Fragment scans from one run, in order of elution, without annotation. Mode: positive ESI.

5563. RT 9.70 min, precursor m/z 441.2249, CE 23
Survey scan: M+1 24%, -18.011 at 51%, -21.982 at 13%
strong (>30%): 441.2245
weak (<5%): 304.8119 68.9494

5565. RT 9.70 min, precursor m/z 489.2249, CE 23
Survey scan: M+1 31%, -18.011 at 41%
strong (>30%): 489.2252
weak (<5%): 433.2505 377.1879 297.9611 103.9458 73.9266

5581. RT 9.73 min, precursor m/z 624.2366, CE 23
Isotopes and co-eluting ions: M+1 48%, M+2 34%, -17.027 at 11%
strong (>30%): 313.0457 295.1042 179.8446 74.9714 69.9046

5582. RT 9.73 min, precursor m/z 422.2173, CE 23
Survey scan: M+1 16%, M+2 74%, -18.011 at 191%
strong (>30%): 325.7100 247.3036 246.1449 244.1292 183.0628 86.0440 77.0015 59.0366 58.0216

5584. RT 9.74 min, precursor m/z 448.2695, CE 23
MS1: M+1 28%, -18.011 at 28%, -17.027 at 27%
strong (>30%): 224.3058 199.9975 153.1561 144.5739 115.6493 86.1865 68.3179 57.8624

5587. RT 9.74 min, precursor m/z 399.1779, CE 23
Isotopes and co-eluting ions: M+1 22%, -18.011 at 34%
strong (>30%): 399.1777
weak (<5%): 381.3562 380.3513 353.8611 134.1176 116.1069 73.9641

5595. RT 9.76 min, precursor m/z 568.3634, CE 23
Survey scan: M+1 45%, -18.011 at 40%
strong (>30%): 539.2498 344.9510 196.9113 97.9645

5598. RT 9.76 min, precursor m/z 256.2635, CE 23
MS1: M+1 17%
strong (>30%): 256.2632
weak (<5%): 256.1860

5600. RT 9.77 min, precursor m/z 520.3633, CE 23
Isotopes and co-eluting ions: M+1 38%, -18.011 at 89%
strong (>30%): 455.2541 395.0748 291.8804 79.9947

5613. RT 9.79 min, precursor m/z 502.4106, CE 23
strong (>30%): 415.0374 395.7252 299.0616 281.0511 146.8354 130.9762 84.9895

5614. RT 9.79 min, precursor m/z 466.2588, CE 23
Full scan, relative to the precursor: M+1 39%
strong (>30%): 394.7645 354.8484 166.9822 152.9985 100.9815 99.8718 74.8986

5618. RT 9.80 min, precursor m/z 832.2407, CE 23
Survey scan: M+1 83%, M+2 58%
strong (>30%): 355.0701 184.0732
medium (5-30%): 747.4055 541.5691 503.1056 429.0894 415.0374 359.0298 299.0623 281.0518 239.0960 221.0850 185.0771 102.1280

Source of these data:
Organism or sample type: Homo sapiens
MS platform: Thermo Orbitrap Exploris 240
Study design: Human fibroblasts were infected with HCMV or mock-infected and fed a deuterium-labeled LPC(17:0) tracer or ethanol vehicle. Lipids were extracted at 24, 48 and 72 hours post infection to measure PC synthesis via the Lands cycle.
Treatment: mock infection
Material: cultured fibroblast cells
Time: 48 hours post infection
Strain: HFF-hTERT fibroblasts
Sample: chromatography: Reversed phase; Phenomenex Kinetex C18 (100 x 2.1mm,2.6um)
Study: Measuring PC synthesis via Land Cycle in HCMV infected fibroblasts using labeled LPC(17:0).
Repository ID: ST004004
